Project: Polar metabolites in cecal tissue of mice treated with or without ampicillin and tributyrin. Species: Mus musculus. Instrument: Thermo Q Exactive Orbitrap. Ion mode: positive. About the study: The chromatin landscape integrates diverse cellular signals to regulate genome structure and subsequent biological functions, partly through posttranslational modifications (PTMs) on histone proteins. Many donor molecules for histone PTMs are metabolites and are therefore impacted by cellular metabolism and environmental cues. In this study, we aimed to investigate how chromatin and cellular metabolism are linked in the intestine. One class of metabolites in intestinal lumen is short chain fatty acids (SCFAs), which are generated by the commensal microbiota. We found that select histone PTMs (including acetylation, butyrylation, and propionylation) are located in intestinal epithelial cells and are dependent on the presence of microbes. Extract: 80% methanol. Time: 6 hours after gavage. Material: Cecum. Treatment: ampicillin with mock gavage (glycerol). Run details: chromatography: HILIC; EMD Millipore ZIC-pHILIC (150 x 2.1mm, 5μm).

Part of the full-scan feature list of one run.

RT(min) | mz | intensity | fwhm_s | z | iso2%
9.53 | 245.150 | 2.2e5 | 26 | - | -
9.53 | 145.119 | 2.2e5 | 7 | - | -
9.53 | 72.081 | 1.9e5 | 64 | - | -
9.53 | 175.071 | 1.4e5 | 11 | - | -
9.53 | 187.116 | 1.0e5 | 7 | - | -
9.53 | 134.118 | 1.0e5 | 15 | - | -
9.53 | 383.148 | 8.8e4 | 13 | - | -
9.54 | 533.326 | 3.3e5 | 17 | 1 | -
9.54 | 516.299 | 7.1e4 | 19 | 1 | -
9.56 | 218.139 | 1.4e5 | 13 | - | -
9.56 | 182.056 | 1.3e5 | 17 | - | -
9.56 | 103.131 | 7.0e4 | 13 | - | -
9.57 | 515.356 | 1.3e5 | 21 | 1 | -
9.57 | 482.235 | 9.8e4 | 17 | 1 | -
9.60 | 94.065 | 7.1e5 | 13 | - | -
9.60 | 322.107 | 3.7e5 | 19 | - | -
9.60 | 163.133 | 2.7e5 | 99 | - | -
9.60 | 125.107 | 1.3e5 | 28 | - | -
9.60 | 277.199 | 8.5e4 | 23 | - | -
9.60 | 123.093 | 7.3e4 | 7 | - | -
9.60 | 107.070 | 6.7e4 | 19 | - | -
9.60 | 864.336 | 6.7e4 | 13 | 1 | 20
9.63 | 104.107 | 6.8e5 | 13 | - | -
9.63 | 286.140 | 4.9e5 | 19 | 1 | -
9.63 | 288.228 | 4.6e5 | 17 | 1 | -
9.63 | 145.119 | 3.0e5 | 9 | - | -
9.63 | 297.145 | 1.9e5 | 55 | - | -
9.63 | 125.071 | 1.3e5 | 89 | - | -
9.63 | 133.072 | 1.3e5 | 15 | - | -
9.63 | 85.028 | 1.2e5 | 11 | - | -
9.63 | 182.081 | 1.2e5 | 13 | - | -
9.63 | 178.072 | 1.1e5 | 9 | - | -
9.63 | 115.069 | 9.3e4 | 15 | - | -
9.63 | 100.039 | 7.9e4 | 17 | - | -
9.63 | 96.044 | 6.8e4 | 7 | - | -
9.63 | 322.143 | 6.5e4 | 7 | - | -
9.63 | 480.176 | 1.4e5 | 19 | 1 | -
9.66 | 165.076 | 7.8e5 | 19 | 1 | -
9.66 | 182.102 | 6.6e5 | 17 | - | -
9.66 | 138.043 | 6.3e5 | 17 | - | -
9.66 | 372.151 | 4.5e5 | 15 | - | -
9.66 | 270.085 | 2.6e5 | 15 | - | -
9.66 | 147.065 | 1.8e5 | 19 | - | -
9.66 | 395.202 | 1.4e5 | 15 | - | -
9.66 | 103.039 | 1.4e5 | 19 | - | -
9.66 | 227.103 | 1.4e5 | 45 | - | -
9.66 | 415.171 | 1.2e5 | 15 | - | -
9.66 | 119.070 | 1.2e5 | 17 | - | -
9.66 | 200.092 | 9.6e4 | 17 | - | -
9.66 | 140.082 | 8.8e4 | 21 | - | -
9.66 | 97.076 | 6.6e4 | 13 | - | -
9.66 | 523.215 | 9.4e4 | 13 | 1 | -
9.69 | 268.104 | 8.2e5 | 23 | - | -
9.69 | 143.154 | 4.2e5 | 55 | - | -
9.69 | 146.081 | 2.7e5 | 26 | - | -
9.69 | 178.123 | 1.2e5 | 45 | - | -
9.69 | 309.042 | 1.2e5 | 15 | - | -
9.69 | 257.150 | 7.1e4 | 11 | - | -
9.69 | 278.223 | 6.8e4 | 8 | - | -
9.69 | 98.071 | 6.5e4 | 15 | - | -
9.69 | 296.116 | 6.4e4 | 8 | - | -
9.69 | 575.125 | 6.3e5 | 17 | 1 | 9
9.69 | 442.165 | 1.4e5 | 26 | 1 | -
9.72 | 291.070 | 7.9e5 | 24 | 1 | -
9.72 | 69.070 | 5.9e5 | 8 | - | -
9.72 | 400.183 | 3.8e5 | 23 | 1 | -
9.72 | 255.134 | 2.6e5 | 19 | - | -
9.72 | 237.123 | 1.7e5 | 19 | - | -
9.72 | 142.086 | 1.6e5 | 21 | - | -
9.72 | 87.093 | 1.4e5 | 9 | - | -
9.72 | 127.086 | 1.1e5 | 19 | - | -
9.72 | 226.119 | 9.5e4 | 19 | - | -
9.73 | 500.249 | 7.5e4 | 19 | - | -
9.75 | 192.050 | 9.8e4 | 13 | - | -
9.75 | 129.066 | 9.6e4 | 23 | - | -
9.75 | 234.134 | 9.3e4 | 8 | - | -
9.76 | 558.167 | 7.0e4 | 13 | - | -
9.78 | 199.063 | 2.6e5 | 19 | - | -
9.78 | 138.122 | 1.4e5 | 11 | - | -
9.78 | 191.111 | 1.4e5 | 91 | - | -
9.78 | 371.237 | 1.0e5 | 8 | - | -
9.78 | 305.124 | 9.3e4 | 13 | - | -
9.78 | 111.092 | 7.4e4 | 9 | - | -
9.81 | 138.116 | 7.4e5 | 19 | - | -
9.81 | 303.155 | 5.4e5 | 17 | - | -
9.81 | 209.092 | 4.1e5 | 15 | - | -
9.81 | 178.053 | 2.8e5 | 21 | - | -
9.81 | 100.050 | 2.2e5 | 17 | - | -
9.81 | 381.187 | 2.2e5 | 23 | - | -
9.81 | 91.107 | 1.9e5 | 17 | - | -
9.81 | 174.124 | 1.8e5 | 19 | - | -
9.81 | 308.047 | 1.8e5 | 23 | - | -
9.81 | 80.049 | 1.7e5 | 27 | - | -
9.81 | 298.097 | 1.5e5 | 66 | - | -
9.81 | 180.146 | 1.3e5 | 17 | - | -
9.81 | 132.052 | 1.2e5 | 19 | - | -
9.81 | 238.074 | 1.1e5 | 11 | - | -
9.81 | 263.124 | 1.0e5 | 17 | - | -
9.81 | 115.075 | 1.0e5 | 17 | - | -
9.81 | 226.180 | 8.2e4 | 53 | - | -
9.81 | 174.076 | 7.8e4 | 9 | - | -
9.82 | 618.306 | 2.2e5 | 40 | 1 | -
9.85 | 289.139 | 8.0e5 | 17 | 1 | -
9.85 | 72.984 | 5.9e5 | 15 | - | -
9.85 | 258.109 | 5.3e5 | 19 | - | -
9.85 | 328.139 | 5.3e5 | 23 | 1 | -
9.85 | 144.102 | 3.7e5 | 21 | - | -
9.85 | 126.066 | 3.0e5 | 17 | - | -
9.85 | 171.076 | 2.1e5 | 27 | - | -
9.85 | 87.093 | 2.1e5 | 8 | - | -
9.85 | 343.189 | 1.2e5 | 13 | - | -
9.85 | 182.060 | 9.3e4 | 19 | - | -
9.85 | 223.111 | 9.2e4 | 10 | - | -
9.85 | 438.239 | 1.4e5 | 28 | - | -
9.88 | 133.099 | 5.8e5 | 17 | - | -
9.88 | 132.151 | 1.2e5 | 13 | - | -
9.88 | 432.101 | 1.2e5 | 19 | - | -
9.88 | 55.054 | 1.1e5 | 19 | - | -
9.88 | 243.134 | 1.0e5 | 17 | - | -
9.88 | 57.021 | 8.9e4 | 15 | - | -
9.88 | 320.182 | 7.6e4 | 10 | - | -
9.88 | 202.119 | 7.2e4 | 17 | - | -
9.88 | 218.102 | 7.1e4 | 8 | - | -
9.88 | 535.109 | 1.5e5 | 21 | 1 | -
9.88 | 516.229 | 1.0e5 | 13 | 1 | -
9.88 | 439.243 | 7.8e4 | 23 | - | -
9.91 | 189.087 | 1.8e5 | 23 | - | -
9.91 | 138.091 | 1.5e5 | 13 | - | -
9.91 | 156.065 | 1.4e5 | 36 | - | -
9.91 | 203.139 | 8.9e4 | 25 | - | -
9.92 | 514.250 | 7.1e4 | 13 | 1 | -
9.94 | 431.097 | 6.3e5 | 19 | - | -
9.94 | 194.102 | 6.1e5 | 17 | 1 | 11
9.94 | 353.192 | 4.9e5 | 17 | 1 | -
9.94 | 170.081 | 2.9e5 | 21 | - | -
9.94 | 176.092 | 1.9e5 | 19 | - | -
9.94 | 255.145 | 1.2e5 | 27 | - | -
9.94 | 205.118 | 1.1e5 | 30 | - | -
9.94 | 115.069 | 9.3e4 | 69 | - | -
9.94 | 101.060 | 9.3e4 | 19 | - | -
9.94 | 188.092 | 8.3e4 | 38 | - | -
9.94 | 245.186 | 8.3e4 | 19 | - | -
9.94 | 221.092 | 6.9e4 | 11 | - | -
9.95 | 753.657 | 7.8e4 | 40 | 2 | -
9.95 | 487.234 | 7.5e4 | 36 | 1 | -
9.95 | 518.224 | 7.5e4 | 13 | 1 | -
9.97 | 139.058 | 8.2e5 | 28 | 1 | -
9.97 | 174.113 | 7.0e5 | 15 | 1 | -
9.97 | 130.061 | 2.2e5 | 15 | - | -
9.97 | 177.069 | 9.3e4 | 8 | - | -
10.01 | 186.076 | 4.0e5 | 63 | - | -
10.01 | 276.196 | 3.8e5 | 101 | - | -
10.01 | 116.107 | 3.1e5 | 15 | - | -
10.01 | 149.082 | 2.6e5 | 93 | - | -
10.01 | 246.108 | 2.6e5 | 15 | - | -
10.01 | 180.033 | 2.0e5 | 21 | - | -
10.01 | 159.077 | 1.9e5 | 15 | - | -
10.01 | 290.135 | 1.5e5 | 23 | - | -
10.01 | 285.156 | 1.2e5 | 15 | - | -
10.01 | 156.102 | 7.8e4 | 61 | - | -
10.01 | 172.181 | 7.4e4 | 36 | - | -
10.01 | 205.082 | 7.1e4 | 11 | - | -
10.01 | 131.162 | 6.5e4 | 25 | - | -
10.01 | 87.063 | 6.4e4 | 30 | - | -
10.01 | 487.193 | 7.2e4 | 13 | 1 | -
10.04 | 132.066 | 7.9e5 | 8 | - | -
10.04 | 101.107 | 7.4e5 | 13 | - | -
10.04 | 84.044 | 6.3e5 | 19 | - | -
10.04 | 158.154 | 5.1e5 | 23 | 1 | -
10.04 | 338.342 | 1.3e5 | 85 | - | -
10.04 | 275.124 | 8.0e4 | 32 | - | -
10.04 | 202.107 | 6.9e4 | 13 | - | -
10.04 | 270.145 | 6.4e4 | 23 | - | -
10.04 | 462.289 | 8.0e4 | 27 | 1 | -
10.07 | 186.112 | 1.2e5 | 21 | - | -
10.07 | 140.082 | 1.1e5 | 65 | - | -
10.07 | 172.097 | 8.5e4 | 82 | - | -
10.07 | 163.073 | 8.0e4 | 13 | - | -
10.07 | 110.071 | 7.4e4 | 59 | - | -
10.07 | 100.039 | 7.4e4 | 61 | - | -
10.07 | 502.162 | 2.0e5 | 40 | 1 | -
10.07 | 697.276 | 6.8e4 | 34 | 1 | 11
10.10 | 129.139 | 7.2e5 | 15 | - | -
10.10 | 208.064 | 7.1e5 | 19 | 1 | 5
10.10 | 150.113 | 6.3e5 | 17 | 1 | 7
10.10 | 144.066 | 4.6e5 | 23 | - | -
10.10 | 145.050 | 3.7e5 | 15 | - | -
10.10 | 246.095 | 3.3e5 | 19 | - | -
10.10 | 98.060 | 1.7e5 | 25 | - | -
10.10 | 148.060 | 1.5e5 | 27 | - | -
10.10 | 262.069 | 1.5e5 | 19 | - | -
10.10 | 308.091 | 1.3e5 | 34 | - | -
10.10 | 168.090 | 1.2e5 | 17 | - | -
10.10 | 70.065 | 9.1e4 | 30 | - | -
10.10 | 96.044 | 8.4e4 | 61 | - | -
10.10 | 114.111 | 8.3e4 | 17 | - | -
10.11 | 486.189 | 3.1e5 | 40 | - | -
10.11 | 675.294 | 7.5e4 | 32 | 1 | 13
10.13 | 134.081 | 4.4e5 | 91 | - | -
10.13 | 155.118 | 2.1e5 | 19 | - | -
